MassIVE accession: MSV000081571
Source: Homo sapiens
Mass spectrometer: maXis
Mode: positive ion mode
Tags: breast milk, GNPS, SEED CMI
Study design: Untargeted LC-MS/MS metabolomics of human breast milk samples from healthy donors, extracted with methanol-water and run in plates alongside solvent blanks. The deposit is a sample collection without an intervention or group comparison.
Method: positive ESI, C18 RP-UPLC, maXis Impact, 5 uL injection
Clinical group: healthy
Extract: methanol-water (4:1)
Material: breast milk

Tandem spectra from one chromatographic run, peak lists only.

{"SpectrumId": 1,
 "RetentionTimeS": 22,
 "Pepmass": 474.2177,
 "mz": [85.0271, 86.0965, 87.0999, 97.0280, 127.0374, 132.0757, 132.1014, 133.1056, 145.0488, 163.0605],
 "intensity": [4, 31, 3, 2, 4, 6, 100, 8, 12, 6]}

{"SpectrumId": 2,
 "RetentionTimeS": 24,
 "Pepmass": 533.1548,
 "mz": [182.0333, 191.0392, 200.0433, 263.0611, 272.0637, 281.0699, 321.0495, 344.0881, 353.0922, 362.0971],
 "intensity": [19, 34, 18, 29, 47, 22, 15, 10, 38, 100]}

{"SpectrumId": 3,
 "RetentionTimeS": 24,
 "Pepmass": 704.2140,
 "mz": [145.0497, 163.0597, 204.0860, 272.0643, 281.0703, 325.1129, 353.0913, 362.0965, 365.1051, 366.1081],
 "intensity": [4, 12, 2, 2, 2, 5, 5, 31, 100, 7]}

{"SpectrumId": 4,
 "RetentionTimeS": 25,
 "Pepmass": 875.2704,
 "mz": [272.0624, 281.0697, 353.0921, 362.0962, 363.0983, 364.0941, 533.1533, 533.6565, 534.1591],
 "intensity": [1, 1, 4, 100, 8, 3, 12, 5, 2]}

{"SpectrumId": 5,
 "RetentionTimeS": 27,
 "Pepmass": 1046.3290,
 "mz": [163.0590, 325.1143, 343.1227, 362.0966, 363.0954, 365.1045, 533.1545, 533.6555, 534.1561, 704.2140],
 "intensity": [5, 5, 4, 100, 8, 16, 44, 18, 10, 3]}

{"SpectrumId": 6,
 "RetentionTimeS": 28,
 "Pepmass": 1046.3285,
 "mz": [163.0607, 325.1127, 343.1258, 362.0965, 363.1003, 364.0909, 365.1053, 533.1540, 533.6560, 534.1564],
 "intensity": [5, 6, 3, 100, 9, 3, 15, 36, 17, 6]}

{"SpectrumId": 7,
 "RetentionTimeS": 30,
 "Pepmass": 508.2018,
 "mz": [103.0504, 120.0803, 121.0835, 131.0473, 145.0508, 149.0581, 150.0620, 166.0855, 167.0884, 365.1035],
 "intensity": [4, 100, 12, 4, 4, 6, 4, 79, 8, 8]}

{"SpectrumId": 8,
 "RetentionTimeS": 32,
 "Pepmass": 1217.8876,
 "mz": [325.1116, 343.1217, 362.0963, 363.1004, 365.1072, 366.1382, 533.1556, 533.6568, 534.1568, 704.2191],
 "intensity": [11, 7, 100, 5, 12, 11, 82, 37, 14, 6]}

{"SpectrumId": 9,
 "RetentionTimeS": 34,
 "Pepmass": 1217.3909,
 "mz": [325.1111, 343.1235, 362.0971, 363.0988, 365.1026, 533.1566, 533.6561, 534.1547, 704.2110, 876.2914],
 "intensity": [8, 10, 94, 11, 12, 100, 42, 17, 17, 7]}

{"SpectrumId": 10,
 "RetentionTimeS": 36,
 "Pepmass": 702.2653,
 "mz": [145.0497, 163.0596, 272.0647, 281.0705, 325.1132, 343.1206, 353.0917, 357.2132, 362.0959, 365.1042],
 "intensity": [17, 59, 11, 9, 18, 7, 20, 6, 100, 12]}

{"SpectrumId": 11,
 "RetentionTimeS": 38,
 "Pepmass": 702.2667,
 "mz": [145.0492, 163.0592, 272.0638, 281.0712, 325.1112, 353.0915, 357.2108, 362.0970, 363.0962, 365.1048],
 "intensity": [10, 31, 7, 5, 16, 12, 9, 100, 6, 12]}

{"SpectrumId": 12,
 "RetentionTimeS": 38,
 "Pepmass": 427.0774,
 "mz": [134.9987, 158.9982, 170.9955, 201.0095, 207.0172, 213.0052, 237.0230, 261.0264, 279.0405, 280.0589],
 "intensity": [13, 20, 38, 27, 14, 12, 11, 60, 100, 15]}

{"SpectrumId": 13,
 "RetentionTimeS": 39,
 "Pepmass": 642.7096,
 "mz": [200.0435, 220.1129, 272.0696, 281.0731, 344.0798, 353.0865, 354.0923, 362.0975, 365.1165, 433.0632],
 "intensity": [10, 6, 12, 16, 8, 12, 8, 100, 8, 6]}

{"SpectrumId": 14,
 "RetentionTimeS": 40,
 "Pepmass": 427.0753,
 "mz": [171.0011, 185.0163, 189.0081, 191.0388, 207.0187, 219.0151, 237.0280, 261.0272, 279.0405, 297.0477],
 "intensity": [30, 18, 18, 18, 17, 19, 16, 55, 100, 16]}

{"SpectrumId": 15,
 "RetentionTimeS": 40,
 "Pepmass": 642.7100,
 "mz": [200.0478, 263.0609, 272.0625, 301.1006, 344.0876, 353.0903, 362.0941, 366.1114, 381.0802, 512.1287],
 "intensity": [10, 13, 26, 10, 12, 28, 100, 9, 8, 9]}

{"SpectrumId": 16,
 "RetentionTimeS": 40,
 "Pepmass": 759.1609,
 "mz": [261.0307, 279.0376, 321.0486, 417.0461, 435.0598, 437.0540, 483.1030, 484.1017, 603.1431, 605.1471],
 "intensity": [12, 27, 31, 32, 48, 20, 100, 18, 35, 10]}

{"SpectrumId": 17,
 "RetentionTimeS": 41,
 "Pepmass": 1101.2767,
 "mz": [321.0471, 365.1039, 435.0597, 483.0993, 603.1453, 604.1426, 723.1771, 759.1649, 760.1605, 761.1575],
 "intensity": [16, 14, 19, 18, 100, 29, 16, 40, 16, 27]}

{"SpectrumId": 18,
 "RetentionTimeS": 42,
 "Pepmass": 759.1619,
 "mz": [261.0243, 279.0360, 321.0485, 417.0435, 435.0594, 437.0560, 483.1032, 484.1030, 603.1407, 604.1538],
 "intensity": [23, 38, 55, 32, 62, 18, 100, 13, 53, 11]}

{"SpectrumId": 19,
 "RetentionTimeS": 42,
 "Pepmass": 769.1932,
 "mz": [261.0279, 279.0380, 321.0465, 322.0525, 362.0912, 365.1053, 427.0742, 483.1008, 484.1119, 603.1494],
 "intensity": [16, 63, 84, 14, 12, 33, 45, 100, 22, 44]}

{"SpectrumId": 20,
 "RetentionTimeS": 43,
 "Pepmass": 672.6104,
 "mz": [182.0319, 191.0360, 243.0583, 272.0611, 281.0676, 321.0507, 353.0933, 362.0942, 363.0982, 622.0224],
 "intensity": [24, 28, 11, 37, 30, 19, 25, 100, 21, 12]}

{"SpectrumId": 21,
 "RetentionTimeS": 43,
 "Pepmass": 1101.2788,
 "mz": [365.1028, 417.0450, 435.0589, 483.1022, 484.1194, 603.1440, 723.1931, 759.1639, 760.1581, 761.1592],
 "intensity": [21, 26, 41, 36, 14, 100, 25, 61, 16, 27]}

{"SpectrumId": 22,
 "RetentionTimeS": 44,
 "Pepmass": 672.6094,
 "mz": [191.0391, 200.0443, 261.0251, 272.0648, 281.0705, 321.0504, 332.0894, 353.0903, 362.0968, 365.1051],
 "intensity": [25, 24, 12, 21, 19, 12, 10, 32, 100, 11]}

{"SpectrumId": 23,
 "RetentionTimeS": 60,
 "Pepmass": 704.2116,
 "mz": [145.0489, 163.0616, 270.0542, 362.0994, 364.1047, 365.1059, 366.1054, 449.0277, 602.0159, 644.0115],
 "intensity": [7, 7, 4, 16, 4, 100, 5, 4, 4, 18]}

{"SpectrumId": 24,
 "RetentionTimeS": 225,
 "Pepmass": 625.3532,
 "mz": [393.9723, 413.9830, 415.9723, 475.9957, 477.9907, 540.0065, 541.0071, 558.0110, 622.0289, 623.0311],
 "intensity": [3, 2, 2, 3, 5, 12, 3, 4, 100, 29]}

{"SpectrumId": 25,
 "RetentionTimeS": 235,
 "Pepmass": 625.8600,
 "mz": [393.9613, 477.0021, 477.9888, 540.0108, 541.0122, 558.0141, 559.0184, 622.0286, 623.0330, 624.0330],
 "intensity": [4, 4, 5, 8, 10, 4, 4, 32, 100, 22]}

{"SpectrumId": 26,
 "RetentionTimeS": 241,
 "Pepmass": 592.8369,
 "mz": [120.0810, 129.1011, 171.1129, 198.1225, 217.1324, 226.1201, 244.1673, 339.2042, 416.2469, 582.3575],
 "intensity": [36, 41, 33, 46, 85, 100, 70, 43, 33, 40]}

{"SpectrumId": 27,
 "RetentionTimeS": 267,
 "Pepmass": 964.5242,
 "mz": [226.1179, 311.2126, 328.1700, 339.2037, 454.2652, 507.2242, 845.4183, 850.4489, 906.4880, 964.5203],
 "intensity": [100, 27, 44, 76, 62, 69, 31, 31, 42, 75]}

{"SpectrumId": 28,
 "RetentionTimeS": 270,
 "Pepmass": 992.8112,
 "mz": [169.1338, 197.1279, 205.1195, 230.1149, 325.1877, 396.2254, 426.2314, 448.2296, 608.3733, 729.4109],
 "intensity": [73, 100, 53, 56, 69, 56, 71, 62, 52, 59]}

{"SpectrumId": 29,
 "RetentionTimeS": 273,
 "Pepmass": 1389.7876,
 "mz": [183.1494, 185.1634, 211.1434, 213.1596, 226.1197, 310.2118, 311.2167, 423.2976, 552.3147, 1389.7892],
 "intensity": [78, 45, 38, 62, 35, 100, 31, 50, 32, 44]}

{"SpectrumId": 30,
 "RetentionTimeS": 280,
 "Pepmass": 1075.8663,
 "mz": [183.1492, 215.1389, 216.1444, 310.2105, 378.2044, 379.2013, 464.2209, 552.3203, 855.3984, 905.4856],
 "intensity": [10, 100, 13, 21, 12, 10, 8, 12, 10, 9]}

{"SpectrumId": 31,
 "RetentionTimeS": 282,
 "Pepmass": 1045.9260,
 "mz": [169.0957, 226.1199, 268.1664, 410.2397, 566.3274, 584.3085, 584.8112, 770.4185, 830.4804, 883.5024],
 "intensity": [78, 100, 54, 53, 48, 64, 43, 69, 49, 61]}

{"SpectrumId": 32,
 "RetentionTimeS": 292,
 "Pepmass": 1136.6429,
 "mz": [183.1488, 205.1200, 211.1442, 211.1800, 239.1752, 280.1638, 336.2266, 354.1794, 449.3144, 862.4769],
 "intensity": [55, 26, 27, 74, 100, 28, 34, 51, 46, 26]}

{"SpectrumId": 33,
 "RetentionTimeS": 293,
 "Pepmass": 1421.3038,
 "mz": [183.1508, 211.1423, 211.1818, 239.1771, 240.1781, 336.2268, 354.1729, 449.3123, 552.3132, 862.4776],
 "intensity": [27, 26, 85, 100, 19, 72, 23, 43, 20, 23]}

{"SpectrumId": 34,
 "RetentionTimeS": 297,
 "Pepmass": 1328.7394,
 "mz": [183.1520, 226.1173, 323.1719, 341.1815, 342.1867, 422.2455, 436.2540, 511.2844, 1245.6550, 1246.6531],
 "intensity": [17, 100, 32, 92, 19, 18, 43, 21, 25, 22]}

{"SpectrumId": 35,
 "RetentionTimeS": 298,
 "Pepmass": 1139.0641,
 "mz": [183.1489, 211.1424, 226.1181, 323.1671, 341.1825, 436.2591, 511.2896, 598.2961, 624.3723, 905.4880],
 "intensity": [29, 33, 100, 22, 60, 30, 26, 22, 22, 25]}

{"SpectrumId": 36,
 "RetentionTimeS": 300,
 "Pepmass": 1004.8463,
 "mz": [183.1481, 198.1250, 211.1428, 226.1178, 323.1688, 354.1709, 436.2504, 507.2256, 624.3684, 697.3682],
 "intensity": [58, 28, 43, 100, 26, 22, 25, 19, 31, 18]}

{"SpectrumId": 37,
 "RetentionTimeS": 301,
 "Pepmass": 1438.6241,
 "mz": [211.1435, 226.1177, 260.1027, 323.1715, 436.2564, 470.2403, 511.2900, 624.3690, 640.3828, 893.4913],
 "intensity": [23, 100, 39, 31, 62, 24, 45, 26, 27, 27]}

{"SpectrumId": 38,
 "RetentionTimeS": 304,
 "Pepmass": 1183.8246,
 "mz": [183.1487, 211.1436, 226.1186, 227.1200, 323.1693, 341.1812, 342.1833, 436.2551, 1171.6165, 1172.1182],
 "intensity": [36, 24, 100, 22, 25, 60, 22, 37, 26, 32]}

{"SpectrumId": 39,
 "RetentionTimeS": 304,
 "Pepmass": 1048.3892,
 "mz": [183.1485, 198.1228, 211.1427, 226.1184, 323.1739, 354.1761, 436.2536, 511.2838, 624.3715, 697.3696],
 "intensity": [53, 22, 35, 100, 36, 36, 30, 22, 31, 21]}

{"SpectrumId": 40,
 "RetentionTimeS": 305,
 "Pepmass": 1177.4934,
 "mz": [211.1443, 226.1187, 227.1197, 323.1706, 341.1830, 342.1849, 436.2560, 511.2874, 905.4864, 1059.6171],
 "intensity": [16, 100, 15, 22, 83, 17, 27, 15, 20, 23]}

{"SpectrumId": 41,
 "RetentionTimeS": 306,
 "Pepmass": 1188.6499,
 "mz": [183.1475, 198.1210, 211.1407, 226.1198, 436.2526, 511.2918, 598.2969, 640.3851, 1171.6313, 1172.1163],
 "intensity": [51, 46, 36, 100, 30, 31, 53, 31, 26, 39]}

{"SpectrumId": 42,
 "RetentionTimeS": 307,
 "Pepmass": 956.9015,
 "mz": [183.1481, 198.1242, 211.1453, 215.1395, 226.1185, 226.1531, 323.1721, 354.1791, 624.3736, 640.3747],
 "intensity": [58, 20, 28, 36, 100, 23, 32, 25, 19, 21]}

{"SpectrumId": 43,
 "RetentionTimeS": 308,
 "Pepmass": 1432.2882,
 "mz": [183.1476, 211.1431, 215.1405, 226.1198, 408.2596, 436.2520, 598.2940, 624.3691, 640.3766, 697.3659],
 "intensity": [28, 37, 22, 100, 30, 58, 26, 46, 26, 26]}

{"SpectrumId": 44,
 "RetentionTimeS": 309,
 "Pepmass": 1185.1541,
 "mz": [183.1483, 211.1413, 226.1180, 341.1850, 354.1750, 436.2549, 440.2478, 511.2813, 598.3017, 1172.1251],
 "intensity": [50, 34, 100, 44, 27, 33, 31, 29, 38, 29]}

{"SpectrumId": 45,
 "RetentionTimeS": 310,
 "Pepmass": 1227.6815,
 "mz": [183.1509, 211.1446, 226.1175, 268.1314, 286.1393, 381.2120, 399.2221, 436.2525, 511.2871, 598.2973],
 "intensity": [61, 60, 100, 64, 67, 93, 60, 52, 46, 53]}

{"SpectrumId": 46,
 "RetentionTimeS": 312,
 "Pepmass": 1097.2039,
 "mz": [183.1481, 211.1430, 226.1183, 268.1291, 286.1396, 323.1744, 339.2008, 399.2201, 436.2557, 453.2431],
 "intensity": [49, 39, 100, 41, 51, 32, 32, 45, 29, 28]}

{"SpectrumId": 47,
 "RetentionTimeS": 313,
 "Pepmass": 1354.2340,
 "mz": [183.1498, 211.1409, 226.1219, 268.1623, 473.2374, 566.3282, 584.3065, 889.5499, 1167.6017, 1171.6121],
 "intensity": [59, 51, 100, 48, 85, 47, 53, 51, 55, 54]}

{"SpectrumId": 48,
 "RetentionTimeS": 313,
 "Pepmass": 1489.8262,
 "mz": [183.1493, 211.1439, 226.1177, 268.1273, 286.1390, 371.2283, 381.2111, 399.2278, 436.2543, 624.3701],
 "intensity": [58, 39, 100, 39, 43, 45, 71, 51, 81, 55]}

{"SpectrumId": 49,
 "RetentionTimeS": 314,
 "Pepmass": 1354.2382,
 "mz": [211.1416, 226.1177, 268.1653, 340.1624, 367.2344, 410.2397, 453.2467, 473.2408, 566.3265, 776.4633],
 "intensity": [63, 76, 77, 61, 60, 100, 83, 72, 64, 63]}

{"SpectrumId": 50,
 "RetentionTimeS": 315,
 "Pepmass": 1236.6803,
 "mz": [198.1204, 226.1183, 286.1415, 341.1805, 342.1849, 381.2113, 399.2234, 436.2549, 624.3715, 1059.6174],
 "intensity": [17, 100, 19, 86, 19, 18, 19, 26, 16, 18]}

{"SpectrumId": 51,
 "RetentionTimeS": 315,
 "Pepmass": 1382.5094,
 "mz": [268.1665, 367.2353, 410.2401, 566.3268, 578.2965, 682.8666, 736.3661, 1284.6925, 1363.7365, 1364.7306],
 "intensity": [38, 47, 43, 40, 49, 44, 42, 47, 100, 68]}

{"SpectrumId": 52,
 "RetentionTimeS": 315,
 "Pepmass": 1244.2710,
 "mz": [226.1182, 268.1298, 286.1370, 341.1798, 342.1866, 381.2121, 399.2260, 436.2520, 1172.1154, 1172.6216],
 "intensity": [100, 63, 63, 73, 36, 48, 65, 27, 39, 27]}

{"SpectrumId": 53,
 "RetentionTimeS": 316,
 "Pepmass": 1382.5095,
 "mz": [226.1178, 244.1652, 268.1644, 367.2362, 410.2402, 566.3272, 578.2980, 1284.6921, 1363.7314, 1364.7275],
 "intensity": [54, 49, 48, 43, 57, 45, 49, 42, 100, 70]}

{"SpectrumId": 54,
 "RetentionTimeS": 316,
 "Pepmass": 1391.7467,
 "mz": [226.1181, 244.1640, 460.2214, 566.3329, 736.3616, 737.3771, 961.4821, 1168.6180, 1363.7249, 1364.7401],
 "intensity": [33, 49, 48, 34, 78, 48, 35, 39, 100, 52]}

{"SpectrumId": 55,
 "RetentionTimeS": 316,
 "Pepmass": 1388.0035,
 "mz": [268.1696, 410.2431, 460.2153, 480.3188, 584.8077, 682.3582, 736.3632, 1285.7072, 1363.7263, 1364.7142],
 "intensity": [45, 37, 47, 47, 40, 42, 65, 49, 100, 60]}

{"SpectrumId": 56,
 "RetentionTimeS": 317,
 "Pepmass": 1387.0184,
 "mz": [268.1647, 367.2337, 410.2376, 460.2202, 480.3152, 578.3016, 584.3099, 736.3602, 1363.7311, 1364.7300],
 "intensity": [66, 67, 56, 71, 61, 58, 68, 61, 96, 100]}

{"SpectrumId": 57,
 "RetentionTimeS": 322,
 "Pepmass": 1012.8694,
 "mz": [183.1508, 211.1440, 226.1175, 227.1195, 280.1661, 323.1711, 354.1735, 436.2520, 624.3755, 697.3732],
 "intensity": [30, 55, 100, 26, 24, 27, 35, 44, 21, 32]}

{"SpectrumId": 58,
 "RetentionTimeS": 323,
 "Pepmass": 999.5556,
 "mz": [183.1492, 211.1424, 226.1176, 227.1242, 268.1255, 325.1904, 327.1646, 371.2281, 436.2523, 624.3633],
 "intensity": [56, 32, 100, 29, 28, 25, 26, 26, 27, 31]}

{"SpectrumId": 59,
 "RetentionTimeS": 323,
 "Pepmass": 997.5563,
 "mz": [110.0737, 183.1478, 211.1420, 226.1187, 268.1298, 280.1681, 323.1739, 327.1650, 354.1777, 624.3737],
 "intensity": [25, 39, 58, 100, 26, 23, 34, 30, 31, 31]}

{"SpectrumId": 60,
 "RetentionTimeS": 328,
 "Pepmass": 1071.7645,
 "mz": [183.1481, 198.1237, 211.1449, 226.1207, 327.1682, 354.1769, 436.2536, 453.2487, 533.3143, 624.3653],
 "intensity": [50, 20, 40, 100, 29, 25, 28, 19, 21, 25]}
